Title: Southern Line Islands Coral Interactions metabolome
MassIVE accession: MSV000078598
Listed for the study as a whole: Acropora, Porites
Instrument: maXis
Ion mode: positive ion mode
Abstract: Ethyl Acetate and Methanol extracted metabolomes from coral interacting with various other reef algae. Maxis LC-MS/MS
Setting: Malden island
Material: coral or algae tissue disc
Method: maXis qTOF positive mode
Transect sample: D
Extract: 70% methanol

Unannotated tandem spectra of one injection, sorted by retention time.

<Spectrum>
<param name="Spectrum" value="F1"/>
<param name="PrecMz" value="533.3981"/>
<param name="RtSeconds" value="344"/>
<mz_array>73.944 113.097 119.100 120.962 124.095 128.096 155.030 155.062 155.089 159.061 215.137 277.207 278.182 281.158 286.217 334.353 335.353 346.011 353.927 358.209 363.169 389.063 391.276 395.457 429.339 437.236 437.265 437.885 438.215 474.915 481.326 494.883 508.274 510.871 531.386 533.398</mz_array>
<intensity_array>277 304 283 250 297 290 297 290 371 358 304 209 209 223 358 283 304 277 290 324 243 317 277 216 297 304 486 263 223 283 331 297 230 317 223 999</intensity_array>
</Spectrum>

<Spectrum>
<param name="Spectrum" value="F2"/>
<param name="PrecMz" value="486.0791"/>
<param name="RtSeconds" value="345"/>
<mz_array>109.082 119.101 121.117 143.124 169.126 185.000 203.169 207.139 208.133 213.194 215.204 231.199 235.243 256.888 259.203 279.189 298.131 315.231 328.329 332.916 340.226 371.247 372.906 379.255 404.437 405.274 428.910 430.003 433.320 441.044 443.091 447.930 467.363 483.337 484.077 486.075</mz_array>
<intensity_array>291 217 291 257 291 268 200 297 228 291 234 211 280 228 200 223 257 223 205 223 257 325 268 205 234 205 228 234 245 223 268 228 257 223 559 999</intensity_array>
</Spectrum>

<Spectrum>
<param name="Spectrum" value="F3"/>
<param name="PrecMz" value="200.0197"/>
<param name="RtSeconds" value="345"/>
<mz_array>77.944 101.965 103.066 109.115 112.934 117.002 120.949 120.970 121.967 122.961 122.987 125.015 131.977 133.019 134.957 136.993 138.971 139.965 140.971 145.991 153.983 155.079 156.038 156.981 157.991 174.993 177.012 185.106 189.004</mz_array>
<intensity_array>185 221 175 216 190 201 227 458 124 206 124 155 237 278 93 221 412 36 242 180 232 293 180 999 201 196 129 170 57</intensity_array>
</Spectrum>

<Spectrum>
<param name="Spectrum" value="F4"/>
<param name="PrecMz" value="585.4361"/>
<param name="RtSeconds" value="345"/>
<mz_array>104.121 121.117 128.057 135.070 184.096 184.118 197.129 251.241 259.152 281.315 294.134 310.951 317.170 319.233 331.305 332.302 335.186 346.181 349.316 403.229 407.369 423.366 424.368 426.362 429.921 439.336 442.019 461.217 468.233 477.461 487.560 494.343 506.898 525.269 554.852 568.446</mz_array>
<intensity_array>318 166 232 217 182 182 172 278 187 222 202 197 237 217 318 212 202 192 166 197 161 999 182 166 232 187 161 182 161 222 202 202 177 197 227 166</intensity_array>
</Spectrum>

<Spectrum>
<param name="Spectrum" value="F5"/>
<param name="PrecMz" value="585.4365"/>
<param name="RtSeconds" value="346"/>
<mz_array>123.093 135.068 135.096 135.935 159.136 161.073 164.088 180.170 184.097 195.125 244.208 251.238 255.149 272.173 283.215 301.184 307.162 321.214 331.302 333.312 350.319 389.035 405.341 415.334 421.812 423.363 424.365 435.124 451.345 457.004 465.377 498.294 514.116 546.351 570.845 582.359</mz_array>
<intensity_array>254 325 207 278 331 343 278 248 219 260 219 225 207 219 313 219 236 254 266 230 254 278 213 213 230 999 414 225 290 230 296 343 236 313 207 254</intensity_array>
</Spectrum>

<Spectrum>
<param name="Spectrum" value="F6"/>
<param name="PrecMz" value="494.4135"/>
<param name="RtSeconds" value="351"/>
<mz_array>113.006 123.059 123.097 129.066 136.090 140.161 158.865 167.133 179.167 184.097 195.128 232.161 236.178 237.180 237.247 244.099 263.205 265.084 321.114 330.334 340.268 356.155 361.267 379.383 380.210 386.124 406.393 414.892 431.337 434.398 437.240 465.841 476.400 477.420 490.364 494.407</mz_array>
<intensity_array>242 233 238 199 194 218 276 194 165 189 281 175 412 199 184 238 238 170 199 175 271 170 199 170 170 252 175 199 223 184 344 238 340 199 228 999</intensity_array>
</Spectrum>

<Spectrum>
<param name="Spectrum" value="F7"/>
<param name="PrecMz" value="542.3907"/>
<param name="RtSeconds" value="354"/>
<mz_array>104.119 105.121 125.150 143.026 161.151 166.814 173.153 184.096 185.098 196.038 273.182 275.113 305.215 311.039 326.245 329.164 364.072 364.988 394.089 396.019 402.370 410.093 419.710 426.850 428.142 428.881 437.248 437.457 438.244 463.807 480.554 481.317 485.339 524.380 525.397 539.326</mz_array>
<intensity_array>205 96 98 129 114 87 103 999 94 129 89 89 94 82 80 85 109 87 82 107 94 96 80 80 123 80 118 89 136 120 129 94 82 87 91 87</intensity_array>
</Spectrum>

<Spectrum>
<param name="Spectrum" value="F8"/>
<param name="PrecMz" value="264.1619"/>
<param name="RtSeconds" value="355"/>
<mz_array>98.996 101.017 105.084 106.084 112.001 113.008 114.007 130.993 131.017 133.052 133.118 149.034 154.010 157.121 159.144 163.158 171.042 177.023 181.106 184.097 193.087 200.940 203.016 203.050 210.070 218.961 226.120 230.967 233.062 234.978 244.968 245.148 248.096 248.171 262.214 262.263</mz_array>
<intensity_array>546 259 273 316 273 259 295 374 999 395 323 302 280 309 359 280 295 266 374 338 280 295 259 273 244 295 259 259 244 244 331 280 280 359 251 251</intensity_array>
</Spectrum>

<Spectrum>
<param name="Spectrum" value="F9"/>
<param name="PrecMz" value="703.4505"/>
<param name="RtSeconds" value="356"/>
<mz_array>94.061 98.123 115.089 119.100 145.117 179.127 184.102 201.186 211.127 262.821 279.306 281.085 290.174 292.263 303.155 305.170 318.068 367.326 378.903 422.336 437.248 438.257 453.222 472.070 486.972 510.323 522.672 558.943 578.810 585.924 588.084 641.441 650.172 688.371 700.582 701.458</mz_array>
<intensity_array>102 139 119 116 148 114 105 99 116 111 102 139 116 102 125 131 128 133 122 128 999 233 108 114 136 105 125 102 114 159 142 105 102 102 111 261</intensity_array>
</Spectrum>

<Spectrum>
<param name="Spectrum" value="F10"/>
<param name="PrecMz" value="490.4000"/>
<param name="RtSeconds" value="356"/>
<mz_array>111.131 118.987 134.999 135.096 135.135 144.116 149.151 163.166 180.119 217.001 217.221 225.076 227.019 235.234 236.179 250.213 266.126 281.940 282.170 293.254 328.321 329.332 341.207 349.095 363.973 368.927 389.318 408.120 412.891 425.890 436.204 442.274 476.395 487.395 488.088 488.466</mz_array>
<intensity_array>225 183 225 216 197 188 253 188 183 216 305 225 192 183 999 239 220 202 244 197 220 225 211 202 230 305 183 202 188 230 253 192 286 216 235 202</intensity_array>
</Spectrum>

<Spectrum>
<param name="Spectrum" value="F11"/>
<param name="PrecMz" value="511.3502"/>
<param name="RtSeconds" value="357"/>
<mz_array>70.892 150.963 172.131 179.124 188.009 207.163 227.055 268.195 278.936 298.152 300.090 309.181 312.230 315.202 317.216 322.932 333.239 341.227 347.275 356.888 361.229 392.045 398.876 399.083 401.919 404.397 409.299 428.196 435.029 455.286 478.239 507.453 508.611 509.341 509.606 511.349</mz_array>
<intensity_array>343 233 319 196 239 227 215 196 202 184 264 257 202 190 190 392 221 215 257 184 245 239 264 215 233 208 215 215 221 251 227 215 239 999 215 858</intensity_array>
</Spectrum>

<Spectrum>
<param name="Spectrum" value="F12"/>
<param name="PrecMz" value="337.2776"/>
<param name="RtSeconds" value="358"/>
<mz_array>95.095 105.084 113.002 121.080 121.117 127.056 129.068 134.059 137.035 169.079 175.037 175.067 175.169 181.133 183.088 196.108 204.067 211.136 217.086 224.159 227.118 245.903 250.995 252.207 258.937 260.930 265.217 277.177 281.021 287.947 288.982 289.926 296.943 298.234 302.207 337.278</mz_array>
<intensity_array>138 194 142 170 162 182 510 178 218 259 174 190 198 178 158 194 150 166 198 158 158 186 142 150 162 162 150 247 166 142 158 174 150 166 178 999</intensity_array>
</Spectrum>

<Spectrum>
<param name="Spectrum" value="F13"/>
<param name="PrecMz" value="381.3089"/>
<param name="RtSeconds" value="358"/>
<mz_array>97.108 107.100 109.109 138.038 150.130 162.118 171.083 172.090 173.100 173.167 174.103 175.169 188.050 189.182 200.996 236.264 245.089 245.142 245.260 247.200 256.234 259.235 263.987 267.185 272.314 277.214 279.166 287.188 293.118 311.169 317.922 321.199 341.240 365.246 371.911 381.305</mz_array>
<intensity_array>68 110 88 75 86 93 659 99 234 79 71 110 75 66 119 82 88 66 112 68 84 62 126 82 110 73 66 108 64 71 75 104 73 104 112 999</intensity_array>
</Spectrum>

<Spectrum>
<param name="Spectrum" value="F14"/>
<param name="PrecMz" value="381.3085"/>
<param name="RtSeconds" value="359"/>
<mz_array>112.064 119.113 123.132 146.089 156.102 160.142 170.930 171.085 172.092 173.102 173.154 175.063 176.071 191.125 195.128 196.191 200.917 203.081 218.982 219.173 222.943 227.046 227.172 238.955 243.832 263.160 281.255 282.204 284.899 302.893 326.957 327.314 340.193 358.944 366.286 381.304</mz_array>
<intensity_array>131 177 102 121 134 144 105 724 147 396 124 102 151 138 124 75 72 105 131 131 164 124 154 118 138 105 124 157 141 88 98 118 65 138 75 999</intensity_array>
</Spectrum>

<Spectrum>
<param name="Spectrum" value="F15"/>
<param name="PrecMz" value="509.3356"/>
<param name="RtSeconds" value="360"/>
<mz_array>179.164 207.003 218.034 248.124 250.160 257.284 261.216 267.143 268.974 276.032 288.961 290.242 294.141 294.206 297.214 310.316 313.165 327.253 334.090 336.167 345.201 361.210 365.246 372.114 372.978 378.883 397.244 397.851 411.771 424.511 428.416 428.824 449.364 507.314 507.398 509.334</mz_array>
<intensity_array>151 130 165 137 162 155 144 165 144 193 165 176 183 137 151 141 141 176 186 155 155 134 134 158 183 141 148 158 151 218 165 134 208 134 158 999</intensity_array>
</Spectrum>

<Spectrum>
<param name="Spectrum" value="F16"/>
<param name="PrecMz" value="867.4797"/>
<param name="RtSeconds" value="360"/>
<mz_array>119.102 190.139 219.082 221.039 266.145 267.133 291.195 308.279 361.271 396.340 420.220 437.241 438.245 441.291 447.690 450.888 451.286 453.072 453.127 453.224 453.944 454.227 454.272 455.225 457.221 509.347 613.117 676.774 694.279 694.667 701.435 714.996 718.214 739.325 783.123 865.076</mz_array>
<intensity_array>62 81 45 64 75 57 54 63 54 41 57 81 57 47 66 51 54 56 48 999 75 410 50 161 45 51 42 64 60 59 42 59 57 44 42 41</intensity_array>
</Spectrum>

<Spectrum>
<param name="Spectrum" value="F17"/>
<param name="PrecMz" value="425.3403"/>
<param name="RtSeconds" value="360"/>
<mz_array>95.097 101.077 104.075 123.066 127.052 129.068 159.038 164.126 171.013 177.116 177.145 193.956 195.938 209.084 215.116 217.136 221.208 225.035 225.133 237.075 238.942 265.100 268.955 279.978 299.146 311.190 319.265 321.276 344.033 353.081 360.764 380.442 392.388 418.943 423.347 425.339</mz_array>
<intensity_array>432 372 356 339 356 466 288 432 322 296 322 296 339 390 525 330 313 288 296 364 288 364 313 415 288 339 356 415 330 381 364 313 296 279 356 999</intensity_array>
</Spectrum>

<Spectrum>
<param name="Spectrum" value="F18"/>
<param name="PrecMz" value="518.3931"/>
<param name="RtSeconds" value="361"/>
<mz_array>104.124 129.118 133.118 155.126 156.994 173.073 181.055 181.144 184.095 187.061 205.029 236.178 239.056 251.162 263.263 281.095 284.016 311.306 315.192 337.314 356.174 374.414 375.161 392.119 401.249 418.968 425.036 430.317 437.243 438.894 463.481 467.200 500.371 502.265 503.430 516.372</mz_array>
<intensity_array>692 299 354 322 417 378 385 322 999 283 346 346 346 378 291 346 362 370 307 472 472 322 362 362 338 299 346 299 307 385 409 330 322 322 330 378</intensity_array>
</Spectrum>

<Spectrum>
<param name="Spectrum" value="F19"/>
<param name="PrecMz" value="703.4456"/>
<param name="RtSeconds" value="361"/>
<mz_array>119.102 120.105 135.137 209.139 285.248 286.268 287.272 290.160 300.266 343.100 349.344 365.246 373.279 378.326 399.401 417.006 437.250 438.253 439.250 442.069 457.284 461.256 464.279 498.054 504.887 524.854 528.266 564.365 595.313 603.529 616.735 670.044 684.147 700.452 701.451 701.567</mz_array>
<intensity_array>139 116 96 116 133 113 167 119 105 141 136 113 130 105 96 141 999 507 130 105 125 113 105 119 153 127 170 122 113 105 119 105 99 141 207 105</intensity_array>
</Spectrum>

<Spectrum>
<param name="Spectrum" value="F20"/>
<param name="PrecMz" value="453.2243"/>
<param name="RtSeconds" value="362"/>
<mz_array>107.106 113.015 119.063 129.068 129.118 141.150 163.092 185.157 202.937 207.139 208.144 215.225 218.181 222.157 223.997 233.227 247.203 247.992 262.082 264.171 264.974 285.110 304.107 309.258 314.863 317.124 322.378 337.160 337.208 340.913 342.153 351.912 360.651 387.902 408.889 453.224</mz_array>
<intensity_array>412 297 254 260 303 303 254 297 266 999 309 363 266 327 333 254 272 309 266 279 266 266 254 279 285 297 291 315 254 309 279 279 291 285 291 690</intensity_array>
</Spectrum>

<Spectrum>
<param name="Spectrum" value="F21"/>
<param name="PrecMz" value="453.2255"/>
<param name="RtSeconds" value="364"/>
<mz_array>122.099 125.075 141.981 143.014 151.114 158.103 165.942 169.046 169.966 175.907 178.150 190.155 207.138 230.943 242.144 244.111 248.174 250.163 271.045 274.233 286.049 299.084 304.214 305.090 305.949 312.329 314.094 319.134 323.261 352.199 367.052 382.390 393.954 395.044 429.929 453.231</mz_array>
<intensity_array>305 290 420 290 313 297 381 282 290 320 366 275 351 374 336 374 313 297 343 359 366 313 267 282 412 282 320 351 336 267 336 275 305 267 290 999</intensity_array>
</Spectrum>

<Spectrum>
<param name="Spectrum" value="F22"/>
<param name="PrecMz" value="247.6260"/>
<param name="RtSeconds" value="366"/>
<mz_array>91.066 98.987 100.987 111.885 119.103 120.038 124.128 125.110 132.048 135.068 135.095 135.140 142.033 149.071 156.038 156.062 169.071 173.039 174.156 174.979 178.073 189.040 191.092 192.899 194.097 203.115 204.952 209.067 215.093 218.072 229.047 236.102 237.069 239.056</mz_array>
<intensity_array>222 209 274 65 261 366 255 222 300 281 999 346 118 340 294 327 294 209 131 242 274 313 274 294 248 359 333 242 235 183 353 313 202 235</intensity_array>
</Spectrum>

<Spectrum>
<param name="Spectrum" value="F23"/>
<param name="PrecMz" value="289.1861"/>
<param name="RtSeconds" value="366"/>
<mz_array>95.096 107.095 111.060 112.027 118.935 119.032 126.987 131.019 132.023 135.135 136.944 145.021 149.030 152.997 153.120 159.018 162.970 171.099 174.156 177.031 179.097 180.948 180.977 190.185 190.971 192.940 197.135 203.129 216.081 217.221 225.937 230.197 237.014 249.213 259.267 287.286</mz_array>
<intensity_array>344 320 336 296 344 448 368 999 288 312 591 296 416 400 288 431 296 408 519 384 280 272 296 304 360 448 360 679 304 392 400 320 360 328 384 488</intensity_array>
</Spectrum>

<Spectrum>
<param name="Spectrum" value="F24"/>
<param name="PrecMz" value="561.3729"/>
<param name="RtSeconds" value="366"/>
<mz_array>123.057 147.004 148.940 152.102 187.137 222.789 233.114 249.207 258.985 259.110 279.153 288.968 289.168 293.179 307.148 313.297 339.265 342.223 350.211 357.223 360.231 379.752 381.274 382.892 400.317 402.243 403.049 434.933 449.296 471.404 481.130 505.297 505.384 520.208 559.348 561.370</mz_array>
<intensity_array>109 202 123 146 99 88 99 99 130 93 123 91 96 99 96 117 91 99 136 96 93 123 115 112 93 96 120 91 93 104 91 146 99 117 93 999</intensity_array>
</Spectrum>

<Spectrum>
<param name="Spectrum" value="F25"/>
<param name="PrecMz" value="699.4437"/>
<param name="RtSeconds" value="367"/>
<mz_array>135.019 135.137 163.085 163.130 185.160 189.149 193.136 197.163 201.182 215.166 216.166 225.199 237.023 257.219 257.261 270.265 278.259 282.200 285.253 338.239 369.164 382.293 387.149 398.392 409.070 427.353 430.437 437.248 477.983 558.115 593.745 601.327 601.375 609.303 667.018 699.447</mz_array>
<intensity_array>261 272 460 246 194 194 230 199 209 282 209 230 241 214 267 209 246 199 194 256 340 199 199 204 194 209 230 575 335 241 230 214 220 314 199 999</intensity_array>
</Spectrum>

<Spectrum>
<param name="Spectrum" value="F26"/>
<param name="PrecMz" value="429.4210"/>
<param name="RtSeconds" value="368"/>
<mz_array>89.094 106.129 111.106 111.129 114.067 116.085 119.104 126.040 129.118 130.118 135.103 147.130 158.097 165.148 184.078 191.051 198.874 208.762 209.136 228.996 230.103 235.164 237.180 250.028 288.157 289.171 290.876 312.086 314.365 321.963 363.275 371.239 373.244 394.392 398.378 409.239</mz_array>
<intensity_array>224 170 243 148 170 445 177 148 999 148 156 405 261 177 188 163 181 152 174 156 192 156 174 148 159 148 174 181 152 195 159 170 170 228 156 152</intensity_array>
</Spectrum>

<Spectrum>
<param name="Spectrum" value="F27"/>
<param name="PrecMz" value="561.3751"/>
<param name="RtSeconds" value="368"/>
<mz_array>102.064 104.119 129.123 146.999 164.938 175.142 215.044 257.146 259.110 275.074 277.207 289.185 293.097 293.174 293.213 294.172 307.165 311.194 314.317 315.319 331.113 347.193 349.221 358.168 380.737 386.914 387.192 399.469 416.852 450.402 458.873 462.030 505.294 525.365 546.500 561.370</mz_array>
<intensity_array>80 80 106 80 100 84 84 92 78 76 119 78 186 100 98 84 84 74 252 82 98 88 80 129 74 88 78 76 80 78 82 115 129 76 86 999</intensity_array>
</Spectrum>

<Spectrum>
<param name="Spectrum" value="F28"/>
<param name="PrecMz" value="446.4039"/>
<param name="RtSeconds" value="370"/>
<mz_array>98.860 113.017 114.107 116.093 139.093 144.116 151.129 159.091 173.039 175.166 183.045 189.165 209.156 221.937 233.117 233.172 236.178 236.215 237.180 251.178 253.159 261.866 280.228 317.167 318.942 333.203 335.273 350.323 353.119 359.057 396.336 428.388 429.398 430.391 431.329 446.401</mz_array>
<intensity_array>318 261 210 318 242 235 229 248 255 318 248 223 235 293 299 229 751 280 496 363 210 261 261 274 350 261 229 280 280 223 267 261 261 223 229 999</intensity_array>
</Spectrum>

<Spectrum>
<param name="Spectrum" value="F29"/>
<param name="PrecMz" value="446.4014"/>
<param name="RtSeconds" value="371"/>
<mz_array>85.067 97.987 114.016 116.087 130.068 151.085 158.016 182.962 191.043 205.040 214.271 225.064 233.126 236.180 237.170 246.265 265.172 289.191 317.206 322.009 333.210 343.229 346.374 352.943 353.055 361.282 379.182 417.425 419.322 428.090 429.384 430.057 433.262 443.438 444.302 446.401</mz_array>
<intensity_array>289 203 158 149 199 240 212 190 235 167 217 176 167 999 163 181 217 181 203 212 235 240 199 158 221 194 221 163 185 158 181 163 199 212 158 999</intensity_array>
</Spectrum>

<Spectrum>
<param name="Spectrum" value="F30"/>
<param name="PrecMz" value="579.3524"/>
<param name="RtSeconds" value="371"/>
<mz_array>123.066 140.059 151.163 174.098 183.118 188.162 193.147 207.006 207.095 213.061 216.110 220.091 225.115 226.147 231.022 249.031 251.034 264.136 277.234 291.229 301.263 306.817 327.177 335.262 341.097 343.063 353.308 354.314 356.069 359.099 400.082 491.347 496.297 509.343 511.366 563.384</mz_array>
<intensity_array>256 250 238 244 238 256 268 262 341 341 244 250 256 238 341 238 238 305 317 256 274 244 274 262 317 250 999 883 305 238 268 329 274 353 250 347</intensity_array>
</Spectrum>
